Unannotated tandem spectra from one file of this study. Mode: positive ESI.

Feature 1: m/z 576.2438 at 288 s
dominant [>50%]: 469.3313 / 537.2373 / 537.7392 / 576.2441
intermediate [15-50%]: 423.3262 / 467.3158 / 470.3340 / 471.1712 / 485.3264 / 518.7440 / 538.2404 / 545.2237
minor [<15%]: 195.1015 / 309.1177 / 424.3306 / 468.3178 / 471.3387 / 472.1758 / 486.3290 / 498.2288 / 519.7468 / 536.2305 / 538.7406 / 539.2332 / 544.2219 / 546.2257 / 547.2294

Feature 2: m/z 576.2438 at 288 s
dominant [>50%]: 279.0390
intermediate [15-50%]: 237.0284 / 261.0284 / 321.0491 / 498.2299 / 537.2359 / 537.7371
minor [<15%]: 203.1799 / 219.0181 / 233.1534 / 339.0434 / 377.3186 / 423.3254 / 498.7318

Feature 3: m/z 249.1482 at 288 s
dominant [>50%]: 249.1482

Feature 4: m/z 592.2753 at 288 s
dominant [>50%]: 349.1645
intermediate [15-50%]: 350.1679
minor [<15%]: 351.1687 / 592.2757

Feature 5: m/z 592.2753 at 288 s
dominant [>50%]: 248.1126
intermediate [15-50%]: 98.0601 / 230.1021
minor [<15%]: 92.0293

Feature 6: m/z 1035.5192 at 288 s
dominant [>50%]: 469.3313 / 537.2373 / 537.7392 / 576.2441 / 974.5319
intermediate [15-50%]: 423.3262 / 467.3158 / 470.3340 / 471.1712 / 485.3264 / 538.2404 / 545.2237 / 576.7460 / 577.2465 / 975.5348 / 979.4878 / 980.4920 / 1035.5205
minor [<15%]: 195.1015 / 309.1177 / 498.2288 / 538.7406 / 546.2257 / 577.7461 / 957.5053 / 958.5052 / 972.5184 / 973.5198

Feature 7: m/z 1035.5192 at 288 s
dominant [>50%]: 79.0218
minor [<15%]: 85.0289 / 92.0263 / 469.3314

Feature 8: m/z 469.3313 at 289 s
dominant [>50%]: 92.0281 / 469.3291

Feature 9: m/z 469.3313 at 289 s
dominant [>50%]: 92.0274
intermediate [15-50%]: 469.3264

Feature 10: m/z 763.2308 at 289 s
dominant [>50%]: 257.0437 / 286.0464 / 287.0540 / 587.0820
intermediate [15-50%]: 301.0329 / 313.0335

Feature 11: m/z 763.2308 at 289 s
dominant [>50%]: 287.0547 / 587.0833
intermediate [15-50%]: 92.0282 / 257.0440 / 286.0473 / 313.0348

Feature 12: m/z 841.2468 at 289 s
dominant [>50%]: 664.2999 / 725.2871 / 763.2324 / 841.2477
intermediate [15-50%]: 247.1178 / 285.1843 / 303.1951 / 327.0737 / 470.2849 / 584.3424 / 589.2989 / 629.2628 / 646.2886 / 665.3032 / 764.2355 / 778.2013 / 779.2065
minor [<15%]: 245.1174 / 303.2315 / 566.3313 / 590.3039 / 647.2908 / 666.3027 / 691.2374 / 727.2903 / 765.2358 / 780.2072 / 781.2052

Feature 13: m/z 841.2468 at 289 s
dominant [>50%]: 763.2314
intermediate [15-50%]: 92.0264 / 685.2155

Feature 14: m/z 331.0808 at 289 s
dominant [>50%]: 331.0806
intermediate [15-50%]: 315.0500

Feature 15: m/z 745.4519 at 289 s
dominant [>50%]: 539.2522 / 745.4520
intermediate [15-50%]: 421.3466

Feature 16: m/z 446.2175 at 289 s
dominant [>50%]: 446.2176

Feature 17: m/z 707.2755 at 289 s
dominant [>50%]: 240.9871 / 301.9571
intermediate [15-50%]: 176.0085 / 181.1220 / 191.9773 / 203.9999 / 219.0098 / 219.9722 / 223.9432 / 236.9749 / 256.9594 / 264.9697 / 273.9622 / 282.0137 / 301.0703 / 317.0651 / 319.0010
minor [<15%]: 167.0126 / 195.9484 / 199.9876 / 242.9827 / 245.0263 / 247.0045 / 259.1358 / 275.9578 / 302.9592 / 303.9521 / 664.2989

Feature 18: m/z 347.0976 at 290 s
dominant [>50%]: 308.0908
intermediate [15-50%]: 85.0286

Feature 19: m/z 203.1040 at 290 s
dominant [>50%]: 84.9597 / 86.0965 / 180.9843 / 203.1040

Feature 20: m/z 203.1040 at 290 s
dominant [>50%]: 203.1041

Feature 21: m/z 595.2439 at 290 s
dominant [>50%]: 487.3418
intermediate [15-50%]: 488.3450 / 515.2419 / 595.2445
minor [<15%]: 462.2022 / 476.2347 / 489.3490 / 516.2453

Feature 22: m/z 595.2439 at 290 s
dominant [>50%]: 595.2429
intermediate [15-50%]: 108.0807 / 110.0964 / 443.1967

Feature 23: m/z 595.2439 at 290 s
dominant [>50%]: 110.0964
intermediate [15-50%]: 92.0286 / 595.2440
minor [<15%]: 108.0804 / 267.1490

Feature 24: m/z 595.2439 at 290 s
dominant [>50%]: 110.0964 / 595.2446

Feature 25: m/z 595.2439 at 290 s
dominant [>50%]: 110.0964 / 595.2468
intermediate [15-50%]: 92.0297

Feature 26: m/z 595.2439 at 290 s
dominant [>50%]: 92.0269 / 595.2411

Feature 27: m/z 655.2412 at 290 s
dominant [>50%]: 222.1487 / 655.2413
intermediate [15-50%]: 343.0884

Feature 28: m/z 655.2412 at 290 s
dominant [>50%]: 79.0218 / 133.0646

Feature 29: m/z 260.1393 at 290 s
dominant [>50%]: 79.0217 / 182.1257
intermediate [15-50%]: 80.0251 / 181.1224
minor [<15%]: 133.9595 / 192.9620 / 195.9597 / 196.9557

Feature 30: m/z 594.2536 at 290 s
dominant [>50%]: 259.1360
intermediate [15-50%]: 227.0589
minor [<15%]: 188.0515 / 197.0571 / 198.0576 / 228.0564 / 260.1390 / 261.1302 / 594.2537
